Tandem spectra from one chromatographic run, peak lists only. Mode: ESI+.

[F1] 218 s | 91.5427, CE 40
56.9652 7
62.0244 5
65.0389 33
66.0213 7
71.0294 18
72.9373 10
73.0472 100
74.0469 7
82.0145 30

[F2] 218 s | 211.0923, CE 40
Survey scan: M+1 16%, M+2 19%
68.9825 63
70.0655 23
82.0137 23
86.9929 88
105.0030 34
110.0082 40
128.0189 100
147.0495 56
165.0598 18

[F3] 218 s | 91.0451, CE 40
56.9653 47
59.0493 5
62.0240 6
65.0388 26
66.0217 5
71.0294 16
72.0281 5
72.9374 11
73.0473 100
74.0459 5
79.0177 4
80.0358 6
82.0140 25
83.0150 5

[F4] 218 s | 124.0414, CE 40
81.0696 18
83.0153 47
84.0118 37
97.0950 17
101.0256 64
102.0222 96
105.0671 35
106.0733 77
107.0796 74
124.0401 100

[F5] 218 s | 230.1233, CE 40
68.9827 62
72.0813 31
86.9925 93
105.0039 45
128.0182 51
147.0503 100
165.0612 30

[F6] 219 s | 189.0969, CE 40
68.9826 45
69.9834 5
86.9930 100
87.9939 13
105.0034 90
106.0045 11
123.0144 7
147.0497 36
148.0517 8
165.0611 6

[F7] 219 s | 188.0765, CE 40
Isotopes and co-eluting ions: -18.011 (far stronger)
68.9826 58
86.9930 100
105.0034 76
118.0651 8
123.0132 6
128.0189 13
129.0402 4
146.0603 15
147.0500 40
165.0618 6

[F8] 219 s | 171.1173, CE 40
68.9826 23
69.9834 47
70.9801 47
82.0142 6
83.0154 13
84.0113 15
86.9931 34
87.9940 75
88.9904 68
101.0255 10
102.0221 10
105.0036 25
106.0044 62
107.0009 56
110.0090 5
111.0101 17
112.0063 16
124.0150 4
124.1055 18
125.1121 100
126.1153 9
128.0194 8
129.0206 44
130.0169 39
148.0515 19
149.0479 14
171.1159 5

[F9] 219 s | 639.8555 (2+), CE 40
110.0717 13
129.1022 17
130.0860 19
147.1133 12
155.0819 13
171.1136 24
180.1135 31
181.0963 67
199.1093 16
208.1089 52
209.0939 24
212.1056 13
214.7899 10
280.1672 18
303.0437 16
327.1335 38
389.1835 12
488.2487 30
506.2623 29
527.3045 21
630.8502 100
631.3502 55
631.8560 23
657.3568 74
658.3563 20
756.4218 29
757.4247 11
1053.5854 20

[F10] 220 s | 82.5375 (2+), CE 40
55.0548 14
62.0243 51
62.5250 9
63.0229 6
71.0295 100
71.5302 19
72.0282 13
100.0246 12

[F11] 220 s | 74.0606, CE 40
56.0500 4
57.0340 4
62.0243 32
62.5250 6
63.0229 4
71.0295 85
71.5301 15
72.0283 12
74.0604 100

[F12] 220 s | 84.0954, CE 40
53.0029 5
56.0501 5
56.0583 4
63.0231 39
72.0282 100
81.0337 5

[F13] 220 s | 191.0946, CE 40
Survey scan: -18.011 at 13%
68.8825 6
68.9827 12
70.9802 60
82.0141 7
86.9934 8
87.9947 8
88.9903 100
105.9628 8
107.0008 76
110.0082 9
125.0107 9
128.0194 28
146.0263 6
149.0234 27
149.0491 28
162.9944 8
167.0581 6

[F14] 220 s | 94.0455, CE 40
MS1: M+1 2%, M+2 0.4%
62.0243 53
63.0228 6
71.0296 100
72.0282 14
82.0141 10

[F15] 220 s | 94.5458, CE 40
62.0243 48
63.0230 9
71.0296 100
72.0282 19
82.0142 9

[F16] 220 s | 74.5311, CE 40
51.0447 6
56.0501 20
57.0340 28
58.0292 13
62.5252 41
63.0231 22
71.0296 13
71.5302 100
72.0282 91

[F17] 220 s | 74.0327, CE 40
56.0501 5
57.0342 5
62.0243 39
62.5251 7
63.0230 7
71.0296 100
71.5302 17
72.0283 15

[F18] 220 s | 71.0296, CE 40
53.0027 6
55.0548 46
57.0582 12
58.6332 4
59.8185 4
62.0243 36
62.5251 7
71.0296 100

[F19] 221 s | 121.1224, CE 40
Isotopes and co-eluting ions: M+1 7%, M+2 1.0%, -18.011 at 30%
65.0388 50
79.0550 30
93.0701 51
104.0580 100
105.0701 46
107.0728 44

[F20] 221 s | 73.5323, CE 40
55.0548 15
61.0109 6
62.0243 42
62.5246 7
63.0230 5
71.0296 100
71.5303 17
72.0283 14

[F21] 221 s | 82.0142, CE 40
55.0548 10
62.0243 52
71.0296 100
82.0142 13

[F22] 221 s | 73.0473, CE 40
55.0548 14
61.0113 5
62.0243 42
62.5247 4
71.0296 100
71.5302 14
73.0473 27

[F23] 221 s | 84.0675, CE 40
56.0502 4
56.0583 4
63.0230 44
72.0283 100

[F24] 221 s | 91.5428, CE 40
56.9653 7
62.0247 6
65.0391 27
71.0297 24
72.9378 11
73.0472 100
74.0475 7
82.0139 31

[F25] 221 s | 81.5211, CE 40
62.0243 50
71.0296 100
79.0546 9

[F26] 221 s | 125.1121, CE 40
80.0506 3
83.1003 3
84.0120 9
84.9600 52
97.0948 6
100.0245 4
102.0219 15
105.0684 4
106.0730 15
107.0789 15
108.0449 5
111.0220 3
125.1122 100

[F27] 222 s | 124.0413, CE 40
81.0536 14
82.0140 16
83.0149 48
84.0116 48
97.0945 22
100.0237 14
101.0253 60
102.0216 67
106.0730 49
107.0796 54
119.0355 15
124.0390 100

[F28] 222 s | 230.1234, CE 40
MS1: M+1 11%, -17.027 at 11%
68.9827 46
84.9600 39
86.9931 100
105.0031 71
128.0186 51
147.0495 83
190.9889 40

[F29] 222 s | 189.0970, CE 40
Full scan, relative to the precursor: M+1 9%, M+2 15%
68.9826 55
69.9832 7
86.9930 100
87.9939 13
105.0034 79
106.0044 10
123.0136 6
147.0499 37
148.0515 7
165.0600 7

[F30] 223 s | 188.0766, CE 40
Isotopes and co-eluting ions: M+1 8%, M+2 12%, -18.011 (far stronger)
68.9826 59
86.9930 100
105.0034 75
118.0653 7
123.0140 5
128.0189 12
129.0399 5
146.0599 13
147.0502 41
165.0622 7

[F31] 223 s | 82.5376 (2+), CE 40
55.0548 14
62.0243 49
62.5249 9
63.0230 6
71.0295 100
71.5302 18
72.0282 14
100.0245 11

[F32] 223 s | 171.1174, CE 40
68.9826 25
69.9834 55
70.9801 53
82.0142 6
83.0151 18
84.0116 18
86.9931 39
87.9939 83
88.9904 76
100.0242 5
101.0253 12
102.0220 11
105.0034 27
106.0043 66
107.0007 54
109.1013 5
110.0086 4
111.0101 17
112.0061 20
124.0145 5
124.1053 15
125.1120 100
126.1149 7
128.0191 11
129.0204 46
130.0168 45
148.0510 21
149.0482 15

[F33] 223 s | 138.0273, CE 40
55.0248 27
69.0340 100
97.0652 39
103.0551 41
111.0389 67
115.0117 78
120.0387 37

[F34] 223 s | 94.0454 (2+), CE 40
62.0243 54
62.5250 9
63.0229 6
71.0295 100
71.5302 18
72.0282 14
82.0141 8
100.0245 6

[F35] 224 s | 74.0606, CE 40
56.0501 4
62.0243 32
62.5252 6
63.0233 4
71.0295 81
71.5302 14
72.0282 10
74.0604 100

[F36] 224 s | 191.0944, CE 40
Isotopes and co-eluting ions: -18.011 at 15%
68.9825 10
70.9800 59
88.9904 100
105.9628 11
107.0009 91
110.0074 10
128.0190 27
149.0221 30
149.0474 41
149.0717 10
167.0582 12
172.9772 12

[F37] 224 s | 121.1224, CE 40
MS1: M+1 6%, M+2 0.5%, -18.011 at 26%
65.0392 61
79.0547 36
93.0702 92
103.0551 47
104.0578 100
105.0693 39
107.0736 48

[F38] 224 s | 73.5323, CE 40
55.0548 12
61.0108 7
62.0243 45
62.5250 4
63.0232 5
71.0296 100
71.5302 16
72.0281 12

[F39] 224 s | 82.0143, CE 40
55.0548 12
62.0243 57
71.0296 100
82.0141 15

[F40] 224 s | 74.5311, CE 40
56.0501 31
56.9654 7
57.0342 24
58.0294 10
62.5252 32
63.0078 7
63.0233 33
71.0297 14
71.5300 96
72.0281 100

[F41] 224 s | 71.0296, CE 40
53.0027 7
53.0391 5
55.0548 51
57.0579 15
62.0243 33
62.5246 5
63.0228 6
71.0296 100

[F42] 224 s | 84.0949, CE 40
53.0026 5
56.0505 7
63.0230 44
72.0283 100
81.0334 4

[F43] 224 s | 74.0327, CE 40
56.0500 5
57.0339 4
62.0243 37
62.5255 5
63.0229 5
71.0296 100
71.5303 17
72.0282 16

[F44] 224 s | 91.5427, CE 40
56.9654 12
65.0392 27
66.0221 6
71.0292 29
72.9377 12
73.0472 100
80.0763 6
82.0138 29
83.0149 9

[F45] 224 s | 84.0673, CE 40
53.0030 4
56.0501 5
63.0231 38
72.0283 100

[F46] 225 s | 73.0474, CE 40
55.0548 18
56.0501 5
61.0112 7
62.0243 44
62.5251 6
71.0295 100
71.5302 12
73.0472 32

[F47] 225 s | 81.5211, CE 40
62.0243 54
71.0295 100
79.0547 9

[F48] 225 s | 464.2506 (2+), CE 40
70.0656 100
72.0807 5
84.0806 13
86.0969 30
110.0704 5
120.9821 5
129.1023 31
133.0606 7
153.1021 6
183.1484 7
201.1071 6
211.1470 5
226.1557 13
228.6955 4
339.2364 6
344.1215 6
407.7134 29
408.2077 15
464.2542 20
471.2946 12
717.3518 5

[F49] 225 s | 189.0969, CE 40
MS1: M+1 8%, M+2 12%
68.9826 53
69.9833 6
86.9931 100
87.9940 11
105.0034 73
106.0043 9
123.0140 5
147.0498 33
148.0514 6
165.0601 6

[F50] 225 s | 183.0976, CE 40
56.9426 7
72.9379 4
77.0391 6
82.0137 5
95.0495 5
97.9693 6
100.0243 6
105.0336 100
106.0373 6
113.9637 25
141.9582 8

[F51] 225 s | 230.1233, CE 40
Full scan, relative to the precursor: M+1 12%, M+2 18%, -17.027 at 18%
68.9824 43
86.9928 100
105.0032 55
110.0088 28
128.0189 58
147.0493 100
148.1821 22
190.9889 27
204.0781 25

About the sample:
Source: Homo sapiens
Mass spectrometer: Thermo Orbitrap Exploris 120
Run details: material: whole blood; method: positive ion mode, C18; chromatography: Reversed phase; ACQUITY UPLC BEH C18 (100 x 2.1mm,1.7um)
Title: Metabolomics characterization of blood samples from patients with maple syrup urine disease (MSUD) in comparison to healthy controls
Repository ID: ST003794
